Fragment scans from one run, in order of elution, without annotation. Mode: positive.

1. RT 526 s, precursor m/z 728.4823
质荷比	相对强度
99.080	2
100.089	2
117.055	3
117.090	4
157.125	4
175.133	5
177.115	4
215.152	2
233.174	3
273.130	2
310.234	2
331.210	3
389.219	3
389.250	5
419.260	3
447.257	6
447.278	3
447.288	3
505.335	3
506.332	2
545.368	3
603.403	2
669.445	3
679.424	5
699.481	3
699.976	5
700.479	5
728.480	100

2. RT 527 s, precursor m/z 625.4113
质荷比	相对强度
393.972	4
413.979	5
455.988	5
477.991	5
540.007	16
541.009	5
558.017	6
622.031	100
623.034	39
625.410	7

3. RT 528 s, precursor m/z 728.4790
质荷比	相对强度
108.087	2
115.074	4
117.090	5
175.134	5
205.143	2
233.177	3
239.134	2
244.162	2
331.212	4
371.201	2
375.244	2
389.217	3
389.246	7
447.259	5
447.295	6
495.248	2
505.294	3
505.332	4
507.314	3
533.347	2
621.373	3
622.384	2
673.770	3
680.425	2
686.093	2
699.476	6
716.348	2
728.479	100

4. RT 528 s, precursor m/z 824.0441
质荷比	相对强度
99.080	3
108.086	6
115.076	5
117.093	6
118.095	3
175.134	7
186.126	6
188.101	3
215.141	4
233.177	5
235.169	2
291.218	3
331.211	4
361.207	2
389.249	6
447.290	5
463.243	2
503.326	3
505.330	4
579.329	3
621.417	3
673.454	2
695.416	4
753.459	4
795.043	4
795.552	3
811.504	3
824.042	100

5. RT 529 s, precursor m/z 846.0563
质荷比	相对强度
108.086	5
115.076	4
117.091	3
157.123	5
175.105	3
175.134	4
233.176	3
275.111	3
283.180	3
313.195	4
371.243	3
373.225	4
391.188	5
447.295	3
505.337	3
507.281	4
519.301	3
537.320	3
563.376	3
564.384	3
565.310	4
681.391	4
740.468	3
797.493	5
816.544	4
842.247	3
843.518	3
846.055	100

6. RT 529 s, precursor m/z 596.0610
质荷比	相对强度
99.079	19
117.090	20
133.084	17
175.138	13
177.112	16
321.233	10
331.191	15
331.213	10
363.162	12
371.243	17
389.253	18
390.255	14
391.230	9
394.208	12
396.731	12
403.231	10
403.994	11
409.261	12
420.269	10
445.285	12
447.288	17
454.275	11
505.332	11
519.317	13
563.379	15
567.330	9
581.352	10
596.057	100

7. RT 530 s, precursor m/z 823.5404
质荷比	相对强度
87.043	2
90.974	3
97.065	4
99.081	3
108.087	4
115.076	4
157.120	4
175.132	7
186.123	3
191.092	3
215.143	3
233.172	3
244.166	3
389.252	8
405.206	5
447.293	5
463.250	4
477.260	3
503.340	3
505.339	4
563.372	3
579.333	4
637.382	3
679.463	3
696.440	3
743.526	3
753.458	3
823.539	100

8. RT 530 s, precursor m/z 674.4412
质荷比	相对强度
97.063	19
115.074	14
117.092	18
133.086	16
144.075	13
166.092	10
177.111	15
188.097	12
233.172	16
333.191	11
349.181	12
393.211	10
409.764	11
425.262	11
445.277	15
495.283	10
498.320	10
521.325	10
614.737	18
615.078	21
615.403	17
615.743	11
621.423	9
669.399	10
670.962	21
671.464	11
671.749	9
674.440	100

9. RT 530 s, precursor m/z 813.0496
质荷比	相对强度
99.080	46
101.104	42
103.038	100
115.075	44
117.091	85
133.087	37
157.122	71
163.098	55
191.091	43
193.117	46
233.176	67
314.203	37
347.170	36
349.252	42
389.268	36
405.207	53
447.295	42
463.247	44
521.299	41
579.330	47
580.344	46
637.379	100
753.456	93
780.011	80
781.015	37
809.523	36
810.039	46
811.494	70

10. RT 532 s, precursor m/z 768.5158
质荷比	相对强度
99.079	38
103.038	89
117.090	99
157.121	56
161.082	48
175.131	75
179.094	31
233.174	31
371.236	30
375.197	46
389.249	41
433.238	82
447.288	54
491.282	69
492.280	54
549.320	84
550.325	31
607.363	60
663.412	28
665.406	100
666.402	60
707.461	30
723.447	78
724.452	41
765.510	94
766.016	89
766.531	50
766.826	95

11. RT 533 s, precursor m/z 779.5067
质荷比	相对强度
87.042	2
103.037	2
115.078	2
117.090	3
152.057	2
157.119	2
175.133	3
186.121	3
208.116	3
223.115	1
233.177	2
237.133	2
255.156	1
309.218	2
313.196	2
317.149	1
371.242	2
375.196	3
433.235	4
447.284	3
491.278	2
505.331	1
549.316	1
563.359	2
665.398	3
722.801	2
723.456	2
779.502	100

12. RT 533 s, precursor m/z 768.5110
质荷比	相对强度
115.075	53
117.090	82
133.085	53
157.118	62
161.079	49
175.130	62
177.121	34
233.173	39
299.141	34
375.193	40
389.247	73
433.238	100
491.276	55
492.277	33
505.321	40
550.325	41
563.353	50
607.357	60
665.400	70
666.401	32
721.430	32
723.433	61
724.446	41
765.500	54
766.003	48
766.512	35
766.813	84
766.948	33

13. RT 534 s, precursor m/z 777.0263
质荷比	相对强度
103.037	41
115.073	39
117.091	100
124.082	21
137.106	28
157.120	41
161.079	35
173.118	25
175.136	38
186.119	55
233.170	30
313.197	28
331.201	34
371.232	21
447.288	29
491.279	32
492.290	21
504.327	21
505.324	35
505.375	21
546.378	22
549.318	32
563.373	23
607.362	32
666.395	24
750.508	22
769.469	25
773.513	21

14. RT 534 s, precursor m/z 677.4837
质荷比	相对强度
87.042	45
99.079	24
108.083	33
115.075	66
117.088	50
133.084	31
157.122	38
196.156	19
211.049	20
233.171	51
285.128	23
342.212	24
345.200	30
361.175	20
371.235	19
391.192	25
447.288	33
468.269	24
491.311	22
619.734	33
621.405	23
639.389	19
653.408	21
674.102	71
674.425	100
674.762	65
675.100	48
675.422	35

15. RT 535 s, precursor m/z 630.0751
质荷比	相对强度
115.076	12
117.090	17
133.084	11
157.119	15
175.129	15
255.154	12
319.165	17
331.099	28
331.201	12
343.097	21
349.177	13
389.242	19
405.240	16
429.267	14
437.787	11
447.284	24
495.274	13
553.298	13
563.372	13
564.385	11
581.330	11
592.360	18
592.865	11
606.040	11
611.353	16
621.363	14
627.383	16
630.069	100

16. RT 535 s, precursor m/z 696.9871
质荷比	相对强度
99.079	29
117.090	75
118.095	26
133.085	34
144.076	29
159.101	25
159.133	25
175.133	29
215.158	32
233.170	50
255.155	24
313.196	46
314.205	26
331.206	26
352.202	25
363.159	30
371.231	35
387.231	30
389.245	100
447.288	53
448.290	26
454.782	42
476.279	25
505.327	60
561.364	30
563.367	54
621.414	32
695.455	27

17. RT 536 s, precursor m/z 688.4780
质荷比	相对强度
99.079	32
103.037	21
108.086	23
117.089	89
157.119	39
175.130	65
186.121	35
221.133	28
233.173	28
255.154	41
313.194	58
331.206	37
371.241	29
389.247	100
390.249	31
429.284	29
447.286	98
448.293	22
449.297	21
505.327	84
506.334	21
561.360	23
563.370	65
564.366	27
621.408	37
622.412	23
679.453	43
686.437	22

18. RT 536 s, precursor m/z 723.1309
质荷比	相对强度
89.060	8
97.061	9
99.078	15
117.089	16
133.086	10
144.077	11
175.134	11
177.119	9
188.102	12
349.179	8
391.225	10
397.219	8
418.246	10
449.255	12
463.279	9
509.300	8
539.285	11
597.333	11
653.410	9
663.783	8
667.427	8
668.411	8
695.467	9
711.435	9
720.473	11
720.982	9
721.480	66
723.129	100

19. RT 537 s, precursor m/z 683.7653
质荷比	相对强度
87.043	15
88.050	13
99.079	16
103.037	12
108.085	18
115.073	22
117.091	23
133.086	37
136.064	15
157.121	23
233.173	21
234.171	12
347.169	14
347.201	15
363.160	15
367.265	15
381.236	13
389.246	15
405.241	14
447.279	12
454.760	16
463.281	13
477.289	13
505.327	13
517.333	13
664.086	15
682.069	20
683.763	100

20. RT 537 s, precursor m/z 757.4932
质荷比	相对强度
99.080	3
108.084	4
117.053	3
117.091	5
157.121	3
175.098	2
175.132	6
233.172	4
389.210	4
389.244	3
424.276	3
433.270	3
447.289	7
465.221	3
477.302	3
505.290	2
505.327	3
621.372	6
679.423	3
681.471	2
698.451	3
709.459	3
719.471	2
728.487	6
729.005	3
737.472	3
755.454	2
757.491	100

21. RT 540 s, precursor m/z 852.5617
质荷比	相对强度
107.074	3
108.086	7
115.074	9
117.092	10
133.086	3
137.105	3
157.126	3
175.133	9
177.111	4
186.125	4
197.116	3
215.143	4
233.172	11
291.208	4
313.196	4
347.166	7
387.230	3
389.249	4
429.284	3
447.290	5
463.249	3
505.332	11
679.452	3
693.427	3
695.424	4
754.465	4
811.513	4
852.560	100

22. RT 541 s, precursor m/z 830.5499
质荷比	相对强度
87.043	3
103.040	5
108.084	6
115.075	5
117.090	3
137.104	3
157.122	3
175.135	6
186.125	3
204.152	4
215.143	3
233.175	3
291.216	2
419.224	5
433.273	3
447.294	4
477.256	3
505.338	6
593.359	5
603.402	3
621.421	3
651.385	3
652.401	3
709.436	2
710.441	3
768.478	3
825.517	5
830.545	100

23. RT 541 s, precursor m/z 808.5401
质荷比	相对强度
99.077	4
101.096	5
103.038	3
108.086	7
115.075	6
117.091	9
157.124	4
161.087	2
175.135	7
179.106	2
186.123	4
233.174	8
273.188	3
281.157	3
310.233	2
317.155	2
389.248	3
425.313	3
447.290	5
448.308	2
491.285	3
505.335	3
549.329	5
563.367	3
679.465	3
757.516	3
781.487	4
808.534	100

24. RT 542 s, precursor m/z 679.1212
质荷比	相对强度
87.045	30
99.080	20
108.083	29
117.090	100
133.087	30
144.076	25
147.062	19
157.122	25
175.131	28
197.118	18
233.178	27
302.172	23
351.247	19
371.235	20
373.217	24
375.201	24
377.208	25
389.245	19
446.785	22
448.297	26
463.290	30
467.296	19
481.270	19
491.304	20
563.373	23
572.364	21
581.361	24
637.415	20

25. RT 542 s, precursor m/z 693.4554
质荷比	相对强度
89.057	9
99.080	10
115.075	9
117.090	13
133.086	29
144.077	11
147.067	8
157.124	8
175.132	20
388.240	11
391.224	7
393.205	9
395.230	8
404.234	10
410.261	9
438.271	8
447.294	12
448.274	8
469.280	8
484.283	8
505.337	12
525.287	10
621.415	9
634.093	8
641.366	9
651.411	9
691.466	10
693.450	100

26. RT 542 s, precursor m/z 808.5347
质荷比	相对强度
103.039	2
115.074	5
117.092	4
133.087	3
157.123	3
161.081	3
166.129	2
175.133	3
186.126	3
233.174	5
255.160	2
313.202	4
389.253	4
390.248	3
425.309	2
447.295	4
483.351	2
491.280	4
505.334	3
549.324	4
563.383	2
607.371	2
665.404	2
679.453	2
723.452	2
781.483	2
805.171	2
808.533	100

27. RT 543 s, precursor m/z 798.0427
质荷比	相对强度
99.080	26
103.039	57
115.074	33
117.091	85
144.077	25
157.122	28
158.127	21
161.080	35
175.134	100
186.124	24
233.175	39
313.197	23
371.235	23
375.202	41
389.248	27
433.242	64
434.251	29
447.294	43
505.337	43
549.325	65
550.329	23
607.368	45
665.410	56
723.453	51
781.492	44
794.540	57
795.034	82
795.538	43

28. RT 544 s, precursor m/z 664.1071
质荷比	相对强度
99.078	7
115.075	6
117.091	10
133.086	15
173.099	8
175.134	9
188.106	7
233.176	11
313.194	7
315.193	9
382.231	7
391.221	6
419.221	8
440.753	7
447.284	7
450.267	7
481.260	10
496.264	6
498.197	6
521.335	8
563.372	11
609.431	6
609.751	7
614.386	8
655.372	8
661.430	9
662.408	6
664.097	100

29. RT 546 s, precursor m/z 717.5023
质荷比	相对强度
87.042	49
89.058	19
115.076	36
117.090	100
133.085	25
157.121	40
175.132	98
186.124	35
233.174	55
255.156	38
331.206	36
371.239	22
387.232	34
389.250	95
390.255	31
447.291	91
448.302	35
487.322	20
503.315	19
505.332	89
506.336	29
563.374	61
564.369	21
619.404	18
621.416	85
622.414	43
679.459	54
680.461	23

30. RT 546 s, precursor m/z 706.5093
质荷比	相对强度
87.046	31
99.081	26
108.084	52
115.074	71
116.077	19
117.090	78
118.094	23
133.086	39
147.066	18
157.121	50
175.134	65
233.174	44
251.181	21
309.223	17
389.247	17
419.257	29
429.282	21
449.231	17
493.272	20
505.325	18
537.332	17
563.369	22
702.789	32
703.122	48
703.447	100
703.787	36
704.434	17
704.794	25

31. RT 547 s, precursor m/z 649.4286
质荷比	相对强度
103.039	10
117.090	25
133.085	23
144.075	13
157.126	12
175.133	13
177.113	11
233.175	14
313.193	11
387.233	11
389.247	13
393.209	11
409.263	11
410.243	11
411.253	13
415.262	13
437.236	11
447.250	10
497.306	10
505.336	24
509.294	12
534.323	12
553.315	15
563.364	17
614.382	11
647.418	12
647.473	13
649.420	100

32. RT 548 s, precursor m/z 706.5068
质荷比	相对强度
87.044	22
89.058	32
99.079	40
101.059	17
108.085	50
115.073	79
117.089	100
133.085	22
151.083	25
157.121	20
166.090	24
173.097	18
175.132	25
233.175	19
291.217	19
309.220	29
349.174	21
411.244	18
433.283	18
475.235	19
548.348	19
551.334	21
609.363	22
681.448	20
702.772	45
703.107	62
703.439	60
703.773	28

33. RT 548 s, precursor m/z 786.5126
质荷比	相对强度
87.042	3
99.080	3
103.036	2
115.075	2
117.053	6
117.090	9
137.106	2
157.118	4
175.130	6
186.122	3
233.175	6
244.162	2
271.185	3
313.195	4
389.245	3
447.253	2
447.286	4
447.327	2
505.292	5
505.326	2
506.334	2
549.301	2
563.340	3
679.427	5
742.474	3
757.513	7
758.517	3
786.512	100

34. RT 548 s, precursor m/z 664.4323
质荷比	相对强度
99.081	22
103.037	18
108.085	13
115.070	13
117.090	24
133.085	17
175.129	14
180.087	15
197.115	13
233.170	14
345.185	15
352.210	18
389.251	35
390.249	13
405.240	19
417.238	21
429.275	13
433.759	16
491.279	15
505.331	16
507.281	14
520.310	19
526.329	14
553.318	13
563.367	32
609.741	13
644.085	13
664.429	100

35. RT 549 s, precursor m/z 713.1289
质荷比	相对强度
97.062	5
99.080	9
103.038	6
108.084	7
115.073	9
117.090	16
133.084	12
146.090	5
175.131	14
233.173	15
313.192	6
315.181	6
349.179	5
389.244	7
437.228	5
446.281	5
447.280	8
475.293	5
481.265	5
505.327	11
512.302	5
523.302	5
535.331	6
653.423	6
653.768	5
709.464	5
711.422	8
713.124	100

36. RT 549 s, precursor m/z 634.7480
质荷比	相对强度
87.043	12
99.078	9
115.073	8
117.090	28
133.083	9
144.074	9
157.118	8
186.125	9
233.174	8
313.191	8
331.214	8
351.215	8
374.718	8
389.246	8
393.202	13
407.223	8
447.284	12
449.220	9
451.246	11
491.315	8
496.320	10
563.377	13
564.379	12
592.367	10
621.401	9
625.378	14
632.390	14
634.741	100

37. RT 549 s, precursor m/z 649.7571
质荷比	相对强度
87.042	7
99.075	8
108.081	8
115.074	12
117.090	12
133.084	18
159.142	9
175.131	12
177.111	9
275.156	8
331.197	11
349.175	8
366.208	9
373.211	8
382.218	9
389.247	8
393.208	9
419.245	10
440.261	8
447.284	16
469.274	8
470.271	9
498.305	9
505.339	9
535.310	9
563.363	11
625.370	14
649.750	100

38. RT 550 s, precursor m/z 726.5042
质荷比	相对强度
99.080	33
115.073	35
117.088	62
157.120	37
173.079	34
175.131	56
177.110	31
186.124	23
197.112	29
233.173	40
313.196	35
331.202	40
349.176	24
371.235	26
389.246	100
403.239	30
433.251	28
447.286	91
477.290	36
505.327	65
519.318	27
561.345	31
563.367	39
621.403	32
653.376	24
679.447	39
681.454	26
709.459	24

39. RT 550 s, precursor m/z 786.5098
质荷比	相对强度
108.082	7
115.074	14
117.090	19
157.124	5
175.128	27
233.172	13
313.193	9
331.180	6
331.217	7
353.191	6
390.253	6
393.203	5
419.256	10
425.254	5
448.290	5
477.292	5
505.320	9
563.354	5
593.385	6
621.384	7
651.418	7
679.451	7
727.461	5
728.133	8
737.447	8
758.008	10
768.495	5
786.508	100

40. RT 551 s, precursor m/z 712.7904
质荷比	相对强度
108.084	6
115.074	16
117.089	11
144.074	7
157.118	11
175.129	12
347.199	5
389.216	5
389.245	7
393.203	6
405.238	7
419.253	6
433.266	8
440.264	5
447.279	7
477.299	7
490.291	8
491.288	7
505.314	6
533.343	6
535.346	6
549.338	5
621.407	5
625.372	5
654.432	7
658.759	6
711.092	6
712.787	100

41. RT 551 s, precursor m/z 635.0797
质荷比	相对强度
99.077	7
103.038	9
108.082	8
115.075	6
117.091	8
133.083	6
157.118	8
186.118	7
291.212	9
313.190	7
359.193	6
361.184	7
371.227	10
373.215	7
389.244	10
390.240	7
393.206	12
418.242	7
424.245	6
446.268	6
447.284	13
447.764	7
482.297	7
506.321	9
525.842	6
563.359	7
621.412	6
635.075	100

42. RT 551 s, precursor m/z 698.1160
质荷比	相对强度
87.042	9
89.058	8
99.076	5
103.038	11
115.072	5
117.090	13
133.085	4
175.129	5
177.110	5
180.107	4
210.113	4
291.212	5
319.163	4
349.174	5
388.232	4
407.213	4
435.235	4
449.267	5
520.307	5
563.361	5
595.359	4
611.390	5
639.381	6
651.417	7
681.430	5
695.444	4
695.769	6
698.112	100

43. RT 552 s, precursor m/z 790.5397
质荷比	相对强度
99.080	35
108.082	25
115.074	38
117.090	65
133.083	32
157.122	46
175.132	57
177.113	39
186.119	24
197.114	25
233.167	39
234.174	29
313.197	34
331.203	25
349.180	24
361.212	35
389.242	37
419.257	28
447.284	25
477.291	33
593.375	26
651.422	24
709.457	23
786.492	37
786.529	36
787.013	52
787.511	100
788.007	54

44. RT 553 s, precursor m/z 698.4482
质荷比	相对强度
87.042	5
89.059	5
115.075	11
117.091	12
133.084	7
157.120	9
175.127	10
177.109	11
239.140	5
313.193	5
389.245	6
426.250	5
433.255	4
440.255	6
447.284	4
451.244	6
505.323	5
507.306	5
563.369	6
565.354	5
583.323	5
607.393	5
621.408	7
625.363	5
653.405	5
665.462	5
678.442	6
698.446	100

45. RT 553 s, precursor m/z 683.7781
质荷比	相对强度
108.085	4
115.073	7
117.088	7
133.083	5
157.100	4
157.118	5
347.204	4
353.182	4
389.240	6
405.236	4
407.217	5
410.246	8
418.239	4
419.256	5
425.248	4
435.251	4
439.265	4
445.269	4
448.291	4
505.325	5
562.354	4
579.356	5
621.408	4
623.391	4
654.428	4
681.425	5
682.061	4
683.772	100

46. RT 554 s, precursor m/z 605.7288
质荷比	相对强度
89.057	8
115.071	11
117.088	19
133.085	10
157.121	7
175.134	8
233.166	7
255.157	7
331.200	9
371.235	7
374.227	8
380.240	7
389.243	18
391.219	9
402.246	9
403.243	13
435.247	7
447.285	16
490.299	11
493.284	7
526.303	9
527.312	7
537.320	8
551.326	7
563.365	10
595.357	14
603.903	7
605.722	100

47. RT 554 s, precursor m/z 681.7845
质荷比	相对强度
99.078	48
115.073	57
117.089	100
133.087	91
144.081	53
157.119	51
175.130	44
177.112	41
210.113	40
233.171	47
324.178	37
363.190	70
371.227	42
374.225	40
389.238	67
391.221	51
409.246	38
417.249	45
432.762	46
440.736	45
447.279	42
449.259	38
469.266	46
479.275	50
505.318	46
563.364	59
593.378	41
668.415	42

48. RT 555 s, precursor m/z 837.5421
质荷比	相对强度
99.080	6
115.071	5
117.089	15
137.102	4
157.118	5
175.131	7
186.121	4
201.070	4
233.171	11
273.184	4
375.228	4
429.270	4
438.279	6
447.284	8
495.313	4
496.322	4
505.282	5
555.362	4
563.367	4
621.412	7
665.406	4
679.445	5
723.448	4
737.487	4
757.502	6
775.498	4
780.500	4
837.540	100

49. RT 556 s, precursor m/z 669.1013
质荷比	相对强度
89.056	5
99.078	5
108.084	5
115.073	11
117.089	9
133.086	5
175.131	10
176.135	5
177.110	7
197.115	6
313.190	7
319.164	5
374.224	5
389.241	11
389.702	5
391.232	5
402.244	7
419.253	9
447.283	7
468.288	7
483.787	5
491.281	5
493.299	5
505.330	6
563.365	6
651.413	8
667.406	6
669.097	100

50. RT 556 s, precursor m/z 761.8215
质荷比	相对强度
99.080	6
115.073	6
133.086	8
144.072	9
157.120	7
166.086	5
175.131	9
177.109	7
333.181	7
425.253	5
454.272	5
491.303	6
498.304	5
535.301	5
614.880	5
681.421	5
684.433	5
706.792	6
707.437	8
708.442	6
757.503	10
758.007	90
758.508	96
758.781	5
758.908	6
759.010	33
759.510	22
761.819	100

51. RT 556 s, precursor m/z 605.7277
质荷比	相对强度
99.079	16
108.087	14
115.075	19
117.090	33
133.084	13
175.129	17
290.127	15
313.195	13
319.171	13
331.208	16
353.197	13
361.187	12
363.200	13
371.230	13
377.211	14
380.249	16
387.229	17
389.247	35
390.250	15
432.255	20
433.235	16
434.270	14
447.287	30
453.272	13
490.301	17
591.360	15
603.392	17
605.722	100

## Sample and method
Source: Mus musculus
MS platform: maXis
Treatment: drinking water only (control)
Method: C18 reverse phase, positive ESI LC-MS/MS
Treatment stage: Post-treatment
Material: feces
Time: day after treatment: d14
Tags: Metabolomics
Repository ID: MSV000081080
